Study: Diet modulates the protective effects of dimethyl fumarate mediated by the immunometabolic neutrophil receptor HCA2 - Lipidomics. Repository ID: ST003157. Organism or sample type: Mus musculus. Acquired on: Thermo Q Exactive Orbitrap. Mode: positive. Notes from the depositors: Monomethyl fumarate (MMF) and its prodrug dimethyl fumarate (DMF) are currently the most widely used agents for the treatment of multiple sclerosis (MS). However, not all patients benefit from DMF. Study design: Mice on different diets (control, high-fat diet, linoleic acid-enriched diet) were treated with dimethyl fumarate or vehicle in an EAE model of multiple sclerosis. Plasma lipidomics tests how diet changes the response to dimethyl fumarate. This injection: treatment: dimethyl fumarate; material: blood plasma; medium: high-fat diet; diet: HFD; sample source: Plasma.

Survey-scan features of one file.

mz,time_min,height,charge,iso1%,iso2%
887.651,18.90,1.1e6,1,69,-
659.594,18.90,9.4e5,1,42,-
904.737,18.90,8.6e5,1,73,21
811.621,18.90,7.7e5,1,64,26
575.502,18.90,7.3e5,1,30,-
1013.697,18.90,7.3e5,1,58,52
984.776,18.90,7.0e5,1,57,-
909.692,18.90,5.9e5,1,68,37
1721.367,18.90,4.8e5,-,-,-
467.409,18.90,4.3e5,1,28,-
785.606,18.90,4.2e5,-,-,-
1644.333,18.90,3.3e5,1,95,-
569.455,18.90,3.0e5,-,-,-
1694.348,18.90,2.5e5,1,109,-
654.638,18.90,2.3e5,-,-,-
593.586,18.90,2.2e5,-,-,-
773.665,18.90,2.1e5,-,-,-
871.677,18.92,1.0e7,1,60,-
992.768,18.92,7.1e6,1,74,28
997.724,18.92,5.1e6,1,71,26
491.408,18.92,6.8e5,1,29,-
493.424,18.92,5.9e5,1,39,-
983.779,18.92,4.9e5,-,-,-
1156.887,18.92,4.3e5,1,76,-
1796.395,18.92,3.6e5,1,101,-
849.696,18.92,3.6e5,-,-,-
908.742,18.92,3.4e5,-,-,-
907.746,18.92,2.2e5,-,-,-
1746.378,18.97,1.3e6,1,112,-
934.759,18.97,5.9e5,1,57,-
1569.304,18.97,5.0e5,-,-,-
896.736,18.97,3.8e5,-,-,-
663.570,18.97,2.4e5,1,55,-
444.929,18.97,2.1e5,-,-,-
519.440,19.01,1.0e7,1,34,6
1620.334,19.01,9.1e6,1,108,65
599.502,19.01,8.3e6,1,41,-
837.635,19.01,7.2e6,1,60,23
799.680,19.01,5.6e6,1,58,20
1696.365,19.01,1.8e6,1,110,61
845.740,19.01,1.6e6,1,29,-
895.745,19.01,1.5e6,1,26,-
913.666,19.01,1.5e6,1,66,-
857.732,19.01,1.2e6,-,-,-
1670.348,19.01,1.1e6,1,116,73
889.650,19.01,1.0e6,1,66,-
1594.318,19.01,8.9e5,1,88,-
918.809,19.01,5.3e5,-,-,-
875.712,19.01,5.2e5,-,-,-
1025.623,19.01,4.7e5,1,58,-
711.624,19.01,3.7e5,-,-,-
727.619,19.01,3.6e5,-,-,-
700.656,19.01,3.2e5,1,62,-
517.424,19.01,2.8e5,-,-,-
660.664,19.01,2.7e5,-,-,-
1071.881,19.01,2.6e5,-,-,-
1161.599,19.01,2.3e5,-,-,-
498.901,19.01,2.2e5,-,-,-
661.667,19.01,1.9e5,-,-,-
936.763,19.04,2.7e6,1,60,-
858.727,19.04,2.2e6,1,54,16
941.720,19.04,1.8e6,-,-,-
711.568,19.04,6.3e5,-,-,-
1019.826,19.04,3.4e5,-,-,-
957.693,19.04,2.1e5,-,-,-
1351.371,19.09,8.3e5,1,125,92
1646.348,19.09,4.5e5,1,97,-
1042.819,19.09,3.2e5,1,67,-
546.459,19.09,2.2e5,-,-,-
1350.371,19.12,5.6e5,-,-,-
1216.385,19.12,5.3e5,1,111,-
1158.901,19.12,4.7e5,1,94,-
1722.381,19.16,1.7e6,1,126,-
1127.669,19.16,9.0e5,1,67,-
1009.795,19.16,7.3e5,-,-,-
1772.399,19.16,7.1e5,1,126,-
1041.713,19.16,4.5e5,1,73,-
736.571,19.16,3.4e5,-,-,-
832.713,19.16,3.1e5,-,-,-
784.866,19.16,1.9e5,-,-,-
939.682,19.19,9.4e6,1,68,26
1824.427,19.19,6.9e6,1,133,-
960.774,19.19,4.2e6,1,45,24
989.697,19.19,3.4e6,1,73,65
1874.442,19.19,3.2e6,1,154,99
959.780,19.19,2.5e6,-,-,-
623.502,19.19,2.4e6,1,49,-
1018.780,19.19,2.1e6,1,57,-
930.753,19.19,1.5e6,1,65,-
1010.790,19.19,1.3e6,1,54,22
1132.887,19.19,1.1e6,1,72,32
621.486,19.19,1.1e6,1,42,-
919.661,19.19,1.1e6,-,-,-
916.794,19.19,1.0e6,1,75,-
997.802,19.19,1.0e6,-,-,-
1828.436,19.19,1.0e6,-,-,-
919.853,19.19,8.2e5,-,-,-
903.734,19.19,8.2e5,-,-,-
935.707,19.19,7.5e5,1,59,-
1263.645,19.19,5.2e5,1,71,-
